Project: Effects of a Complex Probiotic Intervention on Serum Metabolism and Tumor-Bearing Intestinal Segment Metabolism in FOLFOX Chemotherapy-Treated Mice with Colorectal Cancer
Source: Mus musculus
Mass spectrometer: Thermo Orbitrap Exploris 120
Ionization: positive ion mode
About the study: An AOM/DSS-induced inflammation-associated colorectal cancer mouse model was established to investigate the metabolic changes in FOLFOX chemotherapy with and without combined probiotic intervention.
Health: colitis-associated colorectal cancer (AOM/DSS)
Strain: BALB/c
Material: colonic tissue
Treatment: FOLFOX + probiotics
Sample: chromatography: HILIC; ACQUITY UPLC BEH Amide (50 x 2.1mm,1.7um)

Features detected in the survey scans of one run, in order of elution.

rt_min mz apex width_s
1.02 87.055 5.1e5 22
1.02 194.138 2.2e5 4
1.02 463.281 2.2e5 23
1.03 232.129 2.6e6 3
1.03 184.064 1.3e6 5
1.03 270.085 7.6e5 3
1.03 254.111 6.5e5 3
1.03 409.199 4.9e5 16
1.03 222.020 2.8e5 5
1.03 113.046 2.6e5 16
1.04 70.029 1.0e6 25
1.04 174.066 4.9e5 19
1.04 169.061 4.0e5 23
1.04 162.066 3.8e5 16
1.04 139.050 3.6e5 5
1.04 239.102 3.6e5 5
1.04 305.153 3.4e5 9
1.04 375.130 3.4e5 6
1.04 350.211 3.3e5 7
1.04 468.406 2.4e5 16
1.05 177.066 1.4e6 22
1.05 104.107 1.1e6 36
1.05 331.205 8.8e5 5
1.05 262.140 6.6e5 5
1.05 175.050 6.1e5 21
1.05 96.922 3.6e5 4
1.05 162.055 3.5e5 21
1.05 417.304 3.3e5 4
1.05 112.896 2.3e5 5
1.07 126.066 2.7e5 21
1.07 300.253 2.6e5 9
1.07 156.984 2.4e5 7
1.08 79.230 4.0e5 2
1.09 733.996 7.2e5 9
1.09 731.999 6.5e5 7
1.09 735.993 6.4e5 9
1.09 79.452 5.8e5 3
1.09 739.101 5.3e5 9
1.09 743.095 5.2e5 9
1.09 79.008 4.7e5 3
1.09 737.990 3.8e5 10
1.09 718.021 3.7e5 9
1.09 716.024 3.5e5 9
1.09 730.002 3.5e5 7
1.09 204.097 3.2e5 3
1.09 745.092 3.1e5 9
1.09 720.019 3.0e5 9
1.10 235.107 9.5e5 14
1.10 741.098 6.2e5 9
1.10 267.058 3.5e5 5
1.10 737.104 3.3e5 7
1.11 204.086 1.5e6 7
1.11 236.112 1.5e6 7
1.11 444.056 8.8e5 9
1.11 186.076 5.2e5 9
1.11 605.063 4.7e5 6
1.11 262.103 4.3e5 5
1.11 90.091 3.7e5 34
1.11 315.106 2.7e5 4
1.11 675.093 2.2e5 5
1.12 340.047 3.0e6 13
1.12 177.043 2.3e6 9
1.12 113.034 2.2e6 5
1.12 179.040 2.1e6 12
1.12 707.075 2.0e6 10
1.12 245.076 1.8e6 5
1.12 336.053 1.8e6 10
1.12 342.044 1.2e6 11
1.12 721.055 1.1e6 10
1.12 446.053 1.0e6 9
1.12 79.230 9.6e5 8
1.12 79.008 8.3e5 7
1.12 499.057 8.1e5 7
1.12 552.059 7.4e5 8
1.12 79.452 7.3e5 7
1.12 497.060 7.0e5 8
1.12 660.063 6.9e5 6
1.12 658.066 6.4e5 6
1.12 501.054 6.3e5 5
1.12 391.053 6.1e5 6
1.12 554.057 5.6e5 7
1.12 448.050 5.5e5 9
1.12 873.074 5.4e5 8
1.12 393.050 5.2e5 7
1.12 662.060 4.8e5 6
1.12 551.061 4.7e5 7
1.12 79.674 4.1e5 7
1.12 78.786 4.1e5 8
1.12 442.059 3.3e5 9
1.12 550.062 3.1e5 7
1.12 503.051 2.8e5 8
1.12 819.072 2.8e5 16
1.12 344.041 2.6e5 12
1.12 389.056 2.5e5 6
1.12 664.057 2.5e5 6
1.12 450.047 2.4e5 9
1.12 674.095 2.2e5 4
1.13 285.047 2.3e6 6
1.13 283.050 1.6e6 6
1.13 287.044 1.5e6 6
1.13 181.037 7.1e5 12
1.13 222.097 7.0e5 9
1.13 289.041 5.8e5 6
1.13 553.058 5.0e5 9
1.13 656.069 3.9e5 6
1.13 286.103 3.3e5 6
1.13 555.055 3.3e5 5
1.13 395.047 2.7e5 7
1.13 603.066 2.6e5 6
1.13 609.056 2.5e5 8
1.13 232.044 2.3e5 8
1.14 154.061 2.5e5 6
1.14 556.054 2.3e5 13
1.19 210.134 1.1e6 9
1.19 257.113 3.9e5 7
1.20 1194.089 9.5e5 10
1.20 1196.086 9.2e5 10
1.20 218.081 8.5e5 6
1.20 260.053 4.3e5 6
1.20 872.076 4.0e5 16
1.20 876.070 3.6e5 15
1.21 244.079 5.5e5 12
1.21 361.991 4.2e5 5
1.21 181.009 4.0e5 7
1.21 780.551 3.2e5 8
1.21 200.078 2.8e5 5
1.21 467.392 2.5e5 5
1.21 438.379 2.3e5 15
1.22 119.035 1.4e6 4
1.22 311.040 9.3e5 6
1.22 115.063 7.4e5 6
1.22 227.125 6.9e5 5
1.22 110.035 4.7e5 7
1.22 178.072 3.5e5 7
1.22 251.101 3.5e5 5
1.22 183.101 3.0e5 7
1.22 821.069 2.7e5 13
1.22 211.996 2.5e5 9
1.22 393.224 2.3e5 5
1.22 377.966 2.3e5 5
1.22 496.420 2.3e5 63
1.22 796.524 2.3e5 7
1.23 154.072 6.1e5 6
1.23 160.061 3.2e5 7
1.23 510.451 2.8e5 9
1.23 567.143 2.8e5 4
1.23 212.958 2.6e5 5
1.23 160.024 2.4e5 5
1.23 584.473 2.3e5 9
1.24 196.984 4.4e5 5
1.25 137.061 7.1e5 7
1.25 137.032 6.0e5 10
1.25 137.066 5.2e5 7
1.25 1188.095 3.0e5 9
1.26 115.069 2.9e6 7
1.26 137.054 2.2e6 8
1.26 137.003 9.3e5 7
1.26 248.124 6.1e5 5
1.26 877.068 2.2e5 15
1.26 114.073 2.2e5 7
1.28 1192.092 8.3e5 10
1.28 1190.095 5.1e5 10
1.28 227.970 4.5e5 9
1.28 286.080 3.4e5 5
1.28 871.076 2.9e5 16
1.28 243.944 2.6e5 9
1.29 137.031 5.4e5 7
1.29 874.073 5.0e5 16
1.34 180.032 2.7e6 3
1.34 319.226 3.3e5 4
1.35 331.205 1.6e6 3
1.35 733.996 8.7e5 3
1.35 735.993 8.3e5 3
1.35 741.098 7.6e5 3
1.35 731.999 7.0e5 3
1.35 739.101 6.1e5 3
1.35 743.095 5.6e5 3
1.35 335.221 5.1e5 8
1.35 718.022 4.3e5 3
1.35 737.990 4.1e5 3
1.35 720.020 4.1e5 3
1.35 716.025 3.8e5 3
1.35 730.002 3.6e5 3
1.35 337.237 3.1e5 3
1.35 737.103 3.1e5 3
1.35 508.436 2.9e5 7
1.35 745.092 2.6e5 4
1.35 343.006 2.3e5 4
1.36 482.421 1.9e6 7
1.36 295.066 1.1e6 4
1.36 248.124 6.1e5 9
1.36 258.108 5.6e5 4
1.36 220.096 4.0e5 4
1.36 156.984 3.9e5 15
1.36 137.086 3.7e5 6
1.36 256.069 3.4e5 7
1.36 774.542 3.0e5 16
1.36 377.230 2.8e5 3
1.36 510.355 2.6e5 5
1.36 394.146 2.4e5 3
1.38 235.107 9.9e5 11
1.38 110.071 8.4e5 23
1.38 504.404 7.5e5 7
1.38 466.389 7.2e5 7
1.38 128.143 6.8e5 6
1.38 218.081 6.2e5 10
1.38 162.066 6.0e5 23
1.38 554.287 5.0e5 7
1.38 241.129 4.6e5 7
1.38 174.066 4.6e5 31
1.38 181.009 4.4e5 9
1.38 196.983 4.2e5 8
1.38 343.295 4.1e5 6
1.38 420.241 3.8e5 4
1.38 240.095 3.5e5 5
1.38 137.030 3.1e5 4
1.38 218.113 3.1e5 5
1.38 174.074 3.0e5 23
1.38 531.288 2.6e5 7
1.38 484.436 2.6e5 8
1.38 341.243 2.2e5 7
1.39 137.053 1.7e6 7
1.39 652.337 1.5e6 4
1.39 258.145 1.3e6 9
1.39 516.299 9.2e5 4
1.39 554.255 7.6e5 4
1.39 561.356 7.1e5 5
1.39 480.277 6.9e5 5
1.39 99.055 5.7e5 31
1.39 409.198 5.2e5 9
1.39 170.092 3.1e5 17
1.39 502.389 2.8e5 7
1.39 576.237 2.5e5 3
1.40 538.281 8.0e5 5
1.40 70.029 7.9e5 23
1.40 125.071 5.3e5 24
1.40 498.288 4.7e5 5
1.40 416.300 4.5e5 7
1.40 330.111 3.3e5 4
1.40 674.319 3.0e5 3
1.40 352.165 2.8e5 5
1.41 480.404 2.5e6 9
1.41 530.287 1.1e6 7
1.41 748.528 7.0e5 16
1.41 464.373 6.8e5 7
1.41 832.583 5.6e5 13
1.41 302.088 4.5e5 19
1.41 508.303 3.1e5 8
1.41 362.121 2.9e5 5
1.41 428.342 2.5e5 6
1.42 440.373 2.6e6 11
1.42 226.082 1.5e6 6
1.42 478.389 1.2e6 9
1.42 724.527 9.0e5 16
1.42 531.311 7.4e5 4
1.42 140.118 4.7e5 24
1.42 162.058 4.3e5 3
1.42 296.100 3.9e5 9
1.42 280.127 2.5e5 9
1.42 253.093 2.2e5 7
1.43 472.342 1.4e6 10
1.43 291.049 9.4e5 7
1.43 257.124 6.3e5 8
1.43 275.075 4.9e5 7
1.43 297.126 4.4e5 4
1.43 264.038 3.0e5 7
1.43 248.064 2.9e5 7
1.44 269.095 8.2e5 7
1.44 393.224 5.0e5 11
1.44 438.358 4.7e5 11
1.44 820.525 4.4e5 13
1.44 318.300 2.6e5 16
1.45 334.100 5.3e5 4
1.45 87.055 4.8e5 23
1.45 337.085 4.0e5 9
1.45 725.528 3.7e5 14
1.45 752.557 3.6e5 15
1.45 222.097 3.6e5 9
1.45 749.531 3.5e5 15
1.45 772.525 2.6e5 17
1.45 327.106 2.6e5 5
1.45 236.018 2.6e5 9
1.45 792.551 2.6e5 17
1.45 833.588 2.4e5 15
1.45 289.139 2.3e5 9
1.45 311.132 2.2e5 5
1.45 770.603 2.2e5 13
1.46 442.389 1.2e6 11
1.46 750.542 6.6e5 16
1.46 361.991 5.5e5 6
1.46 804.552 5.1e5 13
1.46 289.150 4.3e5 6
1.46 482.325 4.1e5 6
1.46 244.079 3.9e5 10
1.46 204.086 3.7e5 11
1.46 369.116 3.3e5 7
1.46 848.556 3.3e5 15
1.46 113.046 3.1e5 17
1.46 156.040 2.9e5 3
1.46 317.189 2.7e5 3
1.46 454.274 2.6e5 3
1.46 346.118 2.6e5 11
1.46 353.143 2.5e5 7
1.46 822.539 2.5e5 12
1.46 220.044 2.4e5 3
1.48 83.060 2.6e6 23
1.48 190.050 7.9e5 4
1.48 474.358 6.6e5 11
1.48 764.522 3.3e5 17
1.48 260.053 2.7e5 11
1.48 766.535 2.6e5 17
1.48 377.965 2.4e5 5
1.48 331.160 2.3e5 7
1.49 122.081 4.5e5 30
1.49 756.553 4.4e5 15
1.49 470.325 4.2e5 10
1.49 112.896 3.8e5 15
1.49 317.153 3.6e5 4
1.49 426.327 3.5e5 9
1.49 346.018 3.1e5 6
1.49 381.224 3.0e5 5
1.49 538.351 3.0e5 11
1.49 203.015 2.8e5 5
1.49 824.556 2.6e5 13
1.49 341.122 2.2e5 5
1.50 780.551 7.0e5 14
1.50 798.539 5.9e5 13
1.50 796.525 5.2e5 15
1.50 365.135 5.0e5 11
1.50 96.922 4.9e5 15
1.50 622.407 3.6e5 13
1.50 149.071 3.6e5 23
1.50 126.102 2.5e5 28
1.51 164.057 8.4e5 9
1.51 448.326 3.0e5 4
1.52 126.066 5.4e5 18
1.52 74.060 4.3e5 31
1.52 80.948 3.0e5 18
1.52 191.081 2.7e5 28
1.52 482.305 2.4e5 8
1.53 412.342 1.3e6 12
1.54 271.092 8.5e5 6
1.54 133.072 4.5e5 5
1.54 410.325 2.3e5 11
1.54 358.277 2.2e5 9
1.55 265.154 2.0e6 5
1.55 533.325 1.9e6 5
1.55 480.277 1.0e6 5
1.55 516.299 8.6e5 5
1.55 446.326 7.8e5 10
1.55 554.254 6.2e5 5
1.55 538.280 6.0e5 5
1.55 155.054 4.6e5 5
1.55 376.189 4.3e5 5
1.55 421.246 4.0e5 5
1.55 594.376 2.8e5 13
1.55 561.355 2.7e5 5
1.55 414.144 2.3e5 4
1.56 141.999 3.2e6 5
1.56 185.963 4.0e5 5
1.56 201.937 3.7e5 4
1.56 123.988 3.7e5 5
1.56 143.995 3.6e5 5
1.56 482.404 2.4e5 17
1.57 263.142 1.6e6 7
1.57 216.098 9.4e5 5
1.57 90.186 7.2e5 5
1.57 196.083 4.4e5 5
1.57 97.040 4.3e5 23
1.57 217.911 2.4e5 3
1.59 336.101 3.0e6 4
1.59 136.062 1.8e6 20
1.59 807.636 1.7e6 8
1.59 422.326 1.1e6 7
1.59 70.065 3.5e5 23
1.59 356.262 3.1e5 6
1.59 186.112 2.9e5 8
1.59 109.059 2.5e5 27
1.60 293.059 1.9e6 15
1.60 225.090 1.2e6 4
1.60 182.048 8.7e5 5
1.60 805.621 6.3e5 10
1.60 318.181 4.8e5 5
1.60 113.071 3.8e5 19
1.60 85.029 2.9e5 11
1.60 229.060 2.9e5 4
1.60 350.087 2.8e5 5
1.60 304.074 2.7e5 8
1.60 245.034 2.6e5 3
1.60 438.297 2.3e5 7
1.61 833.650 2.1e6 7
1.61 312.130 1.7e6 6
1.61 835.665 1.5e6 7
1.61 851.638 9.7e5 7
1.61 180.088 4.9e5 5
1.61 104.992 4.7e5 26
1.61 165.065 4.2e5 31
1.61 244.191 3.5e5 5
1.62 849.624 1.5e6 7
1.62 90.410 5.3e5 7
